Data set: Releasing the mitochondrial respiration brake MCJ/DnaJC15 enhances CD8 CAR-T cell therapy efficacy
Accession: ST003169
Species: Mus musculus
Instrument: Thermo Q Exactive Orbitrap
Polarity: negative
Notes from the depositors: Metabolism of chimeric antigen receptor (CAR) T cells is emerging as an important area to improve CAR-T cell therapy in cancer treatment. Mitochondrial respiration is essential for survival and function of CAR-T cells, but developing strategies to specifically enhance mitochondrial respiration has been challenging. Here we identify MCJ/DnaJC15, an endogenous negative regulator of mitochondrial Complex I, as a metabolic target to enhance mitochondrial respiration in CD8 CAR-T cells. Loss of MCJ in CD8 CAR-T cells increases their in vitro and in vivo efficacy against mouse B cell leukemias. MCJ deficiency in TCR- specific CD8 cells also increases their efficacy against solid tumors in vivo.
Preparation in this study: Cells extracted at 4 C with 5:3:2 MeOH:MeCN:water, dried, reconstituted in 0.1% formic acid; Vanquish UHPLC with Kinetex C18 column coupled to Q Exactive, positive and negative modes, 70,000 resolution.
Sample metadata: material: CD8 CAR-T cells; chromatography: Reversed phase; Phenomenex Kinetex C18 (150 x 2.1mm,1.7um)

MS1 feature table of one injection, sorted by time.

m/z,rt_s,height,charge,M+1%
520.305,145,9.9e4,-,-
133.992,145,9.4e4,-,-
387.294,145,8.1e4,-,-
421.299,145,7.2e4,-,-
853.506,146,1.3e5,-,-
564.331,146,1.1e5,-,-
666.399,146,9.5e4,-,-
561.132,146,8.6e4,-,-
231.139,146,7.9e4,-,-
207.106,146,1.3e5,-,-
207.012,146,7.8e4,-,-
392.284,146,1.5e5,-,-
241.108,146,1.1e5,-,-
806.534,146,8.1e4,-,-
643.598,146,8.0e4,-,-
299.223,146,7.8e4,-,-
145.051,146,6.5e4,-,-
687.578,146,6.1e4,-,-
337.187,147,1.2e5,-,-
341.196,147,1.0e5,-,-
598.371,147,9.8e4,-,-
273.098,147,9.2e4,-,-
263.165,147,8.5e4,-,-
201.113,147,8.1e4,-,-
313.143,147,8.0e4,-,-
587.354,147,6.2e4,-,-
266.147,147,6.2e4,-,-
509.349,147,5.9e4,-,-
375.309,147,2.5e5,-,-
820.521,147,1.5e5,-,-
367.271,147,1.2e5,-,-
575.148,147,1.1e5,-,-
816.576,147,1.0e5,-,-
725.532,147,8.6e4,-,-
505.375,147,3.6e5,-,-
277.166,147,2.9e5,-,-
617.500,147,2.1e5,1,40
379.244,147,1.4e5,-,-
84.951,147,1.2e5,-,-
381.338,147,1.0e5,-,-
626.383,147,8.0e4,-,-
544.485,147,7.4e4,-,-
530.469,147,5.5e5,1,20
80.917,147,4.9e5,-,-
98.949,147,4.5e5,-,-
389.293,147,4.0e5,-,-
323.172,147,1.4e5,-,-
361.278,147,1.2e5,-,-
818.482,147,8.2e4,-,-
279.124,147,8.0e4,-,-
249.078,147,7.9e4,-,-
309.280,147,7.7e4,-,-
846.537,147,6.9e4,-,-
689.139,148,1.0e5,-,-
283.068,148,8.0e4,-,-
135.043,148,8.0e4,-,-
425.327,148,7.4e4,-,-
803.564,148,6.6e4,-,-
236.096,148,1.9e5,-,-
789.527,148,1.4e5,-,-
673.563,148,1.4e5,1,60
181.051,148,1.1e5,-,-
333.220,148,1.1e5,-,-
307.200,148,9.2e4,-,-
207.103,148,6.0e4,-,-
312.299,148,4.4e5,-,-
642.594,148,4.0e5,-,-
769.503,148,3.5e5,1,41
447.064,148,3.1e5,1,29
375.309,148,2.3e5,-,-
97.328,148,1.9e5,-,-
627.539,148,1.3e5,-,-
455.268,148,9.8e4,-,-
442.266,148,9.2e4,-,-
723.388,148,8.2e4,-,-
354.204,148,6.0e4,-,-
399.275,149,4.4e5,1,31
311.290,149,6.3e4,-,-
491.191,149,1.2e5,-,-
171.030,149,8.8e4,-,-
347.262,149,7.0e4,-,-
267.160,149,6.8e4,-,-
845.501,149,1.3e5,-,-
105.960,149,1.0e5,-,-
946.530,149,9.4e4,-,-
127.948,149,7.8e4,-,-
471.264,149,7.5e4,-,-
137.024,149,7.4e4,-,-
615.361,149,7.1e4,-,-
751.549,149,6.4e4,-,-
83.025,150,3.8e5,-,-
192.083,150,1.9e5,-,-
771.518,150,1.2e5,-,-
515.127,150,1.0e5,-,-
131.035,150,8.6e4,-,-
701.594,150,7.8e4,-,-
854.518,150,8.9e4,-,-
446.171,150,8.1e4,-,-
501.398,150,7.3e4,-,-
155.071,150,7.3e4,-,-
147.066,150,6.9e4,-,-
389.326,150,4.4e5,-,-
297.280,150,4.4e5,-,-
166.994,150,3.3e5,-,-
82.954,150,3.1e5,-,-
375.309,150,2.6e5,-,-
340.203,150,2.5e5,-,-
401.141,150,2.1e5,-,-
629.497,150,1.4e5,-,-
113.024,150,1.4e5,-,-
555.481,150,1.4e5,-,-
735.519,150,9.8e4,-,-
551.362,150,9.6e4,-,-
183.066,150,8.2e4,-,-
818.592,150,7.5e4,-,-
562.315,150,6.9e4,-,-
283.155,150,6.8e4,-,-
481.303,150,6.0e4,-,-
389.294,150,4.2e5,-,-
215.093,150,1.3e5,-,-
227.129,150,1.1e5,-,-
168.989,150,1.0e5,-,-
375.270,150,8.6e4,-,-
91.004,150,8.1e4,-,-
862.509,150,7.8e4,-,-
277.051,151,6.7e4,-,-
311.163,151,6.6e4,-,-
627.575,151,1.4e5,-,-
435.252,151,1.2e5,-,-
381.260,151,1.1e5,-,-
395.293,151,7.3e4,-,-
369.301,151,3.5e5,1,27
225.186,151,2.7e5,-,-
299.202,151,1.5e5,-,-
272.231,151,1.3e5,-,-
143.035,151,1.1e5,-,-
131.071,151,1.0e5,-,-
707.393,151,9.9e4,-,-
199.090,151,9.5e4,-,-
298.283,151,9.0e4,-,-
257.139,151,8.8e4,-,-
780.519,151,8.7e4,-,-
849.550,151,8.1e4,-,-
267.144,151,6.3e4,-,-
257.176,151,4.9e5,1,15
97.328,151,1.8e5,-,-
586.532,151,1.6e5,-,-
159.066,151,1.4e5,-,-
389.288,151,1.3e5,-,-
513.355,151,1.0e5,-,-
66.010,151,9.8e4,-,-
247.134,151,9.5e4,-,-
886.509,151,8.6e4,-,-
653.459,151,8.6e4,-,-
367.322,151,6.5e4,-,-
802.487,152,1.3e5,-,-
452.295,152,7.9e4,-,-
729.571,152,2.0e5,1,51
459.119,152,9.2e4,-,-
616.362,152,8.2e4,-,-
80.975,152,1.0e5,-,-
160.911,152,9.0e4,-,-
787.532,152,8.5e4,-,-
818.483,152,8.3e4,-,-
375.308,153,2.4e5,-,-
97.328,153,1.9e5,-,-
845.534,153,1.4e5,-,-
155.035,153,8.9e4,-,-
536.406,153,8.3e4,-,-
761.534,153,3.9e5,1,59
397.254,153,2.8e5,-,-
497.093,153,2.2e5,-,-
234.976,153,1.8e5,-,-
249.078,153,1.3e5,-,-
299.150,153,1.1e5,-,-
499.090,153,9.9e4,-,-
601.523,153,9.1e4,-,-
271.170,153,7.9e4,-,-
140.986,153,7.7e4,-,-
369.268,153,6.9e4,-,-
327.254,153,6.5e4,-,-
87.009,153,5.3e5,-,-
613.560,153,5.1e5,1,47
213.186,153,4.9e5,-,-
750.546,153,2.3e5,-,-
884.537,153,1.4e5,-,-
742.539,153,1.3e5,-,-
636.388,153,1.2e5,-,-
804.576,153,1.1e5,-,-
601.123,153,9.7e4,-,-
525.201,153,9.6e4,-,-
761.581,153,9.6e4,-,-
267.160,153,9.6e4,-,-
277.145,153,9.3e4,-,-
576.331,153,8.6e4,-,-
395.353,153,6.2e4,-,-
500.278,154,1.2e5,-,-
727.548,154,1.0e5,-,-
617.482,154,9.4e4,-,-
313.129,154,8.5e4,-,-
